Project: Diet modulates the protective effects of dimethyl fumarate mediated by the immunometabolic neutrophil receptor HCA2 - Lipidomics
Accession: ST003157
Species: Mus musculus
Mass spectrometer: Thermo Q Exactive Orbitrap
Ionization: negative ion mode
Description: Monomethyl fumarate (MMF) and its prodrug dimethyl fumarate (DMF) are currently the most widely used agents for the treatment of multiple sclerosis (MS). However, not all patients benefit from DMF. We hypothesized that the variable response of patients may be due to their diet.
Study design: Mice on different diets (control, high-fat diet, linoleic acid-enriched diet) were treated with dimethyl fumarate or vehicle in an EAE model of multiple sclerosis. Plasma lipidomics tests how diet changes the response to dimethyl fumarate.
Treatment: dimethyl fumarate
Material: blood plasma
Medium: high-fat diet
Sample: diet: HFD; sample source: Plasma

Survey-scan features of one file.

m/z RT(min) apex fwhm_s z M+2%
481.257 3.10 9.4e5 17 - -
554.345 3.13 3.7e6 14 1 41
2053.336 3.13 2.0e6 12 - -
530.301 3.13 8.7e5 17 - -
1061.677 3.19 1.3e7 17 1 23
1068.721 3.19 4.7e6 14 1 -
1557.006 3.19 3.8e6 17 1 -
616.361 3.19 2.4e6 9 - -
947.610 3.19 2.0e6 17 1 -
506.324 3.25 5.7e7 15 1 5
573.389 3.25 2.1e7 15 1 6
513.368 3.25 1.3e7 13 1 -
452.278 3.25 1.1e7 13 1 -
510.283 3.25 5.6e6 13 1 -
1094.736 3.25 3.2e6 11 1 -
1583.024 3.25 2.1e6 9 1 -
1129.664 3.25 1.6e6 20 1 -
572.383 3.25 1.6e6 9 - -
566.345 3.29 1.0e8 15 1 6
1087.693 3.29 9.1e6 11 1 21
281.248 3.29 4.0e6 15 1 -
1155.679 3.29 2.0e6 8 1 -
610.372 3.29 1.1e6 11 - -
580.361 3.29 1.0e6 11 - -
485.337 3.34 6.6e6 11 1 -
634.333 3.34 1.9e6 14 1 -
544.345 3.34 1.1e6 21 - -
473.281 3.34 1.1e6 9 - -
1006.685 3.34 1.1e6 9 - -
478.293 3.38 5.8e6 11 1 -
536.298 3.38 3.0e6 11 1 5
592.361 3.48 2.6e6 11 1 7
532.340 3.48 1.8e6 11 1 5
655.421 3.52 2.2e6 11 1 9
466.329 3.57 2.8e6 14 1 3
526.351 3.57 2.3e6 14 1 5
554.346 3.62 5.4e6 14 1 5
494.325 3.62 2.5e6 14 1 4
660.167 3.66 2.1e6 22 1 10
570.172 3.66 1.5e6 22 1 7
492.345 3.71 1.5e6 13 1 -
552.367 3.71 1.2e6 13 1 -
599.320 3.75 4.5e6 10 1 7
704.336 3.88 1.3e6 17 - -
1295.685 3.88 9.8e5 23 - -
1227.698 3.93 2.2e6 22 1 -
636.349 3.96 4.2e6 23 - -
1105.742 3.96 1.1e6 21 1 -
568.361 3.98 2.9e8 10 1 6
508.340 3.98 1.8e8 10 1 5
1091.724 3.98 5.4e7 10 1 20
1615.085 3.98 1.5e7 10 1 45
283.264 3.98 1.4e7 10 1 3
2138.442 3.98 5.2e6 9 1 77
1683.074 3.98 3.5e6 16 1 64
582.377 3.98 3.0e6 10 1 -
612.388 3.98 2.8e6 10 1 -
2662.796 3.98 2.7e6 9 1 55
2206.430 3.98 2.2e6 10 1 89
2798.760 3.98 8.8e5 9 1 -
1159.712 4.03 6.0e6 18 1 23
303.232 4.03 1.4e6 7 - -
1117.741 4.03 1.3e6 10 - -
2729.777 4.03 1.2e6 10 1 -
1751.060 4.03 1.2e6 20 1 58
2274.415 4.03 9.1e5 16 1 85
480.309 4.07 1.8e7 11 1 4
538.314 4.07 1.3e7 10 1 -
1003.672 4.07 3.9e6 10 1 23
594.377 4.07 3.5e6 11 1 -
534.355 4.07 2.6e6 10 1 -
637.352 4.07 1.3e6 22 - -
1527.035 4.07 1.3e6 13 1 -
1061.677 4.07 1.3e6 10 1 -
522.357 4.38 1.4e6 12 1 5
477.305 4.64 1.5e6 9 1 4
655.423 4.68 9.9e5 9 1 9
596.395 4.81 1.3e6 12 1 7
536.373 4.81 1.0e6 10 1 6
465.304 5.01 7.4e7 10 1 4
533.292 5.01 4.7e6 10 1 3
953.598 5.01 3.2e6 8 1 27
601.279 5.01 1.6e6 10 1 10
1021.586 5.01 1.6e6 8 1 24
669.267 5.01 1.2e6 10 1 -
550.282 5.01 1.2e6 12 1 -
931.618 5.01 1.1e6 6 - -
1089.573 5.01 1.0e6 10 1 35
737.254 5.01 8.9e5 12 1 -
577.319 5.01 8.8e5 12 1 -
913.585 5.19 1.1e6 10 1 -
915.601 5.21 4.4e6 10 1 21
961.607 5.21 1.2e6 8 1 24
951.578 5.21 9.9e5 10 1 50
467.321 5.27 1.4e6 10 1 3
479.321 5.31 1.8e6 10 1 4
605.407 5.69 4.6e6 9 1 7
493.336 5.69 1.9e6 9 1 -
673.394 5.69 1.1e6 12 1 13
736.520 5.77 1.5e7 10 1 13
804.507 5.77 2.0e6 10 1 15
383.190 5.82 1.8e6 8 1 -
604.463 6.26 8.8e5 9 1 6
574.452 6.50 1.3e7 10 1 6
618.478 6.69 1.3e6 10 1 7
719.535 6.90 4.2e6 12 1 11
659.514 6.94 2.2e6 12 1 8
822.530 6.94 1.4e6 16 1 -
764.550 7.00 2.9e6 13 1 14
1370.778 7.04 1.6e7 11 1 34
1438.766 7.04 2.4e6 11 1 38
915.599 7.04 1.5e6 11 1 19
1506.753 7.04 1.1e6 11 1 33
1191.771 7.04 8.7e5 11 1 38
848.545 7.06 5.3e6 16 1 15
898.560 7.06 4.0e6 14 1 20
857.518 7.06 1.1e6 11 1 18
745.550 7.11 1.9e7 12 1 12
685.529 7.11 7.0e6 12 1 9
749.544 7.11 1.1e6 12 1 11
813.538 7.16 2.6e6 14 - -
881.524 7.16 1.6e6 14 1 18
949.513 7.16 1.0e6 14 1 17
798.530 7.27 4.8e6 16 1 14
874.561 7.38 2.4e7 14 1 18
588.466 7.38 3.0e6 10 1 7
942.548 7.38 2.8e6 14 1 19
814.541 7.38 1.8e6 16 1 17
652.456 7.38 1.3e6 14 1 8
592.435 7.38 1.1e6 14 1 -
818.556 7.38 1.0e6 16 1 16
1078.522 7.38 9.1e5 14 1 17
824.545 7.42 2.4e7 16 1 14
764.524 7.42 2.8e6 16 1 13
892.532 7.42 2.2e6 16 1 18
960.520 7.42 1.4e6 16 1 16
1010.535 7.42 1.4e6 14 1 20
1028.507 7.42 9.2e5 16 1 18
774.529 7.48 8.7e6 15 1 13
881.519 7.48 1.8e6 15 1 16
714.508 7.48 1.5e6 15 1 -
1472.826 7.54 3.4e6 12 1 37
733.550 7.62 1.0e7 15 1 12
673.528 7.62 4.3e6 15 1 11
868.531 7.62 2.7e6 21 1 21
936.519 7.62 1.5e6 21 1 22
836.545 7.62 9.2e5 15 1 -
765.576 7.62 8.9e5 11 1 -
800.545 7.67 4.0e7 21 1 14
740.523 7.67 5.5e6 21 1 11
559.473 7.67 1.3e6 21 1 -
847.597 7.67 1.2e6 15 1 -
786.508 7.67 9.7e5 16 1 -
850.560 7.73 8.5e7 13 1 15
790.539 7.73 7.6e6 13 1 14
918.548 7.73 5.6e6 18 1 16
1656.120 7.73 2.9e6 13 1 61
1606.103 7.73 2.6e6 16 1 -
986.535 7.73 2.4e6 18 1 16
1724.107 7.73 1.8e6 13 1 58
736.492 7.73 1.8e6 13 1 13
1674.093 7.73 1.6e6 16 1 -
1742.079 7.73 1.1e6 16 1 -
1054.522 7.73 1.0e6 18 1 22
1792.095 7.73 9.5e5 13 1 57
732.563 7.79 1.6e6 13 - -
763.561 7.84 2.5e6 16 1 -
1663.079 7.84 1.4e6 9 1 -
1061.482 7.84 1.1e6 12 1 -
1613.062 7.84 9.9e5 9 1 48
857.519 7.89 6.4e7 12 1 15
925.506 7.89 4.7e6 12 1 16
993.494 7.89 1.9e6 12 1 -
826.561 7.94 7.1e7 16 1 14
766.539 7.94 7.8e6 16 1 12
1639.079 7.94 1.5e6 12 1 53
1676.108 7.94 1.2e6 16 1 50
1707.064 7.94 9.3e5 12 1 49
883.534 7.99 4.9e7 13 1 16
900.576 7.99 7.1e6 17 1 18
894.548 7.99 4.5e6 19 1 15
951.522 7.99 3.4e6 17 1 18
812.546 7.99 3.1e6 17 1 -
962.535 7.99 2.0e6 19 1 14
1608.119 7.99 2.0e6 16 1 54
1665.093 7.99 1.9e6 16 1 55
1019.510 7.99 1.1e6 17 1 -
1733.081 7.99 9.7e5 13 1 61
833.519 8.05 1.3e7 14 1 14
762.508 8.05 2.1e6 14 1 -
901.509 8.05 1.1e6 14 1 -
1474.843 8.16 9.9e6 16 1 40
838.561 8.16 1.8e6 19 1 -
1542.830 8.16 1.2e6 10 1 43
859.535 8.22 9.3e6 16 1 14
820.515 8.22 6.6e6 12 1 14
927.524 8.22 8.8e5 16 1 -
800.546 8.27 3.8e7 16 1 13
740.524 8.27 5.7e6 12 1 12
788.546 8.27 5.2e6 16 1 -
868.533 8.27 3.0e6 12 1 -
1173.761 8.27 3.0e6 12 1 -
936.520 8.27 1.6e6 9 1 -
738.509 8.27 1.2e6 16 - -
1221.782 8.27 1.1e6 12 1 -
1004.508 8.27 9.5e5 9 1 -
728.524 8.27 8.6e5 16 1 -
1175.776 8.31 1.2e7 16 1 33
849.614 8.31 4.6e6 12 - -
846.530 8.31 1.8e6 16 1 18
1606.102 8.37 1.3e6 13 1 66
850.561 8.42 2.4e8 18 1 16
747.566 8.42 1.3e8 18 1 11
687.544 8.42 4.7e7 18 1 10
790.539 8.42 2.3e7 18 1 12
1553.125 8.42 1.4e7 14 1 53
1656.120 8.42 1.2e7 14 1 61
918.548 8.42 6.0e6 21 1 18
828.564 8.42 5.3e6 18 1 13
1450.132 8.42 4.5e6 10 1 44
2360.683 8.42 3.0e6 10 1 16
1621.112 8.42 3.0e6 18 1 44
864.575 8.42 2.3e6 18 1 15
814.561 8.42 2.2e6 23 - -
1724.105 8.42 2.2e6 21 1 56
2427.666 8.42 1.6e6 14 - -
2461.666 8.42 1.4e6 10 - -
761.583 8.42 1.3e6 14 1 -
894.587 8.42 1.1e6 18 1 19
2530.655 8.42 9.4e5 10 1 -
2464.682 8.42 9.0e5 10 - -
815.555 8.48 3.8e6 21 - -
557.457 8.48 1.1e6 34 1 -
1518.121 8.48 1.0e6 14 1 43
1689.099 8.48 9.2e5 18 1 54
714.553 8.48 8.5e5 14 - -
876.576 8.54 3.6e7 17 1 16
750.529 8.54 4.3e6 17 1 10
816.557 8.54 3.9e6 20 1 9
1682.134 8.54 2.1e6 14 1 60
1579.143 8.54 1.3e6 14 1 51
986.535 8.54 1.2e6 26 1 -
690.508 8.54 9.2e5 17 1 -
796.514 8.61 8.5e6 13 1 14
944.564 8.61 1.8e6 13 1 -
782.639 8.66 3.4e7 13 1 13
722.617 8.66 8.6e6 13 1 12
753.542 8.66 3.4e6 13 1 -
1398.811 8.66 3.4e6 13 1 30
836.581 8.66 2.6e6 13 1 -
850.621 8.66 2.5e6 20 1 -
781.632 8.66 1.4e6 13 - -
776.545 8.70 1.8e7 16 1 12
822.530 8.70 1.0e7 13 1 16
871.534 8.70 5.2e6 13 1 -
773.582 8.70 4.1e6 16 1 13
716.524 8.70 3.0e6 16 1 -
962.535 8.70 1.2e6 13 1 -
902.592 8.70 1.2e6 34 1 20
713.560 8.70 1.1e6 16 1 -
1558.104 8.76 2.5e6 17 1 -
1564.198 8.76 1.1e6 13 1 55
1632.113 8.76 1.0e6 17 1 -
826.561 8.82 7.0e8 17 1 14
766.539 8.82 8.4e7 17 1 13
1608.120 8.82 8.0e7 14 1 56
2389.670 8.82 1.4e7 14 1 -
762.508 8.82 1.2e7 14 1 14
894.548 8.82 7.9e6 17 1 16
840.576 8.82 6.7e6 17 1 16
1676.108 8.82 4.4e6 14 1 60
870.587 8.82 2.3e6 17 1 19
1544.068 8.82 1.9e6 14 1 -
2457.655 8.82 1.8e6 14 1 -
816.532 8.82 1.8e6 14 - -
767.486 8.82 1.4e6 17 - -
1622.136 8.82 9.7e5 14 1 -
740.547 8.88 3.6e7 14 1 -
2416.691 8.88 6.0e6 14 1 41
739.541 8.88 2.4e6 17 - -
772.514 8.88 2.4e6 14 1 -
818.530 8.88 9.0e5 14 - -
852.576 8.93 1.8e8 13 1 15
1634.135 8.93 2.1e7 13 1 52
792.556 8.93 1.5e7 13 1 14
1660.152 8.93 5.7e6 13 1 53
788.524 8.93 4.2e6 24 1 -
698.558 8.93 3.5e6 13 1 -
920.564 8.93 3.2e6 13 1 -
1702.123 8.93 2.5e6 10 1 54
866.591 8.93 2.1e6 13 - -
2484.673 8.93 1.4e6 10 - -
1584.120 8.99 1.6e7 13 1 -
1612.140 8.99 9.1e6 16 - -
849.613 8.99 5.8e6 13 1 15
1679.120 8.99 1.6e6 24 - -
2367.686 9.05 4.2e6 13 1 -
2341.671 9.05 3.1e6 13 1 -
802.624 9.05 2.9e6 14 1 -
802.562 9.10 6.8e8 17 1 14
742.540 9.10 1.0e8 14 1 11
1560.121 9.10 9.3e7 14 1 48
2317.673 9.10 1.6e7 14 1 -
870.548 9.10 8.3e6 24 1 18
816.576 9.10 6.9e6 21 1 15
804.522 9.10 4.6e6 17 1 -
798.530 9.10 4.3e6 14 1 -
1628.106 9.10 4.2e6 17 1 55
846.586 9.10 2.9e6 17 1 17
2385.661 9.10 1.9e6 14 1 93
743.488 9.10 1.6e6 14 1 -
749.582 9.10 1.6e6 14 1 -
1574.136 9.10 1.2e6 14 - -
257.637 9.10 9.2e5 14 - -
830.534 9.15 4.0e6 10 1 -
909.550 9.15 3.2e6 11 1 -
559.473 9.15 1.2e6 17 1 -
561.489 9.15 9.7e5 14 - -
738.509 9.22 6.1e7 14 1 12
822.529 9.22 2.2e7 14 1 15
1586.134 9.22 1.7e7 17 1 49
2370.701 9.22 2.3e6 24 1 41
806.496 9.22 1.6e6 15 1 -
1496.067 9.22 1.5e6 15 1 44
828.576 9.28 1.3e8 18 1 14
768.556 9.28 1.7e7 18 1 10
1613.154 9.28 5.0e6 15 1 18
1654.124 9.28 2.7e6 18 1 46
896.564 9.34 4.3e6 18 1 16
848.545 9.34 1.8e6 17 1 -
1522.085 9.34 1.7e6 14 1 41
1548.100 9.34 1.4e6 10 1 -
964.551 9.34 1.2e6 14 - -
835.534 9.34 1.1e6 17 1 25
938.537 9.34 1.0e6 18 1 -
1680.139 9.34 1.0e6 21 1 53
764.524 9.40 2.7e7 13 1 -
780.520 9.40 3.6e6 17 1 14
832.511 9.40 2.1e6 13 1 -
864.576 9.40 1.9e6 17 - -
761.583 9.40 1.5e6 13 1 -
840.577 9.45 6.3e6 17 1 -
1555.165 9.45 1.9e6 10 1 -
797.605 9.50 1.1e8 17 1 12
737.584 9.50 1.6e7 17 1 11
1605.180 9.50 7.3e6 14 1 52
714.509 9.50 6.8e6 17 1 12
796.600 9.50 6.7e6 17 - -
920.564 9.50 3.6e6 24 1 -
1550.209 9.50 2.9e6 10 1 -
866.593 9.50 2.4e6 36 - -
1581.181 9.50 1.6e6 17 1 41
1673.165 9.50 1.3e6 14 1 -
811.620 9.50 1.0e6 14 1 -
2414.755 9.50 9.4e5 10 - -
852.577 9.56 1.8e8 17 1 18
1693.127 9.56 1.7e7 17 1 58
792.556 9.56 1.6e7 17 1 14
1638.154 9.56 1.0e7 14 1 47
1660.153 9.56 5.4e6 14 1 66
1636.151 9.56 2.5e6 21 1 -
836.583 9.56 2.1e6 34 1 -
2445.723 9.56 1.7e6 14 1 -
2500.693 9.56 1.5e6 14 1 -
1643.109 9.56 1.1e6 17 1 49
2524.703 9.56 1.1e6 14 1 -
1706.144 9.56 1.0e6 17 1 -
736.577 9.56 9.0e5 14 - -
885.551 9.62 4.5e8 14 1 16
1772.105 9.62 1.6e7 14 1 56
953.538 9.62 7.2e6 18 1 16
1669.127 9.62 5.0e6 14 1 56
2579.664 9.62 2.0e6 14 1 -
1794.087 9.62 2.0e6 18 1 59
1761.115 9.62 1.7e6 21 1 62
790.563 9.62 1.6e6 21 1 -
2476.689 9.62 1.1e6 14 1 -
862.597 9.62 1.0e6 21 1 -
746.514 9.69 6.6e6 18 1 -
740.524 9.69 5.7e6 15 1 -
1719.142 9.69 2.5e6 15 1 56
1686.169 9.69 1.1e6 15 1 63
878.593 9.74 2.8e7 18 1 17
810.567 9.74 7.5e6 18 1 -
818.574 9.74 1.9e6 17 1 -
946.580 9.74 1.5e6 20 1 -
750.545 9.74 1.1e6 14 1 -
1021.524 9.74 9.8e5 20 1 24
772.530 9.80 1.7e6 13 1 -
851.630 9.85 2.5e7 16 1 16
861.551 9.85 2.4e7 16 1 14
840.578 9.85 2.0e7 16 1 15
791.608 9.85 3.4e6 16 1 14
780.556 9.85 1.9e6 16 1 -
908.565 9.85 1.5e6 16 1 18
919.617 9.90 2.6e6 16 1 16
929.539 9.90 1.7e6 16 1 17
810.531 9.90 1.5e6 12 1 -
987.605 9.90 1.0e6 12 1 16
709.553 9.96 6.8e6 16 1 10
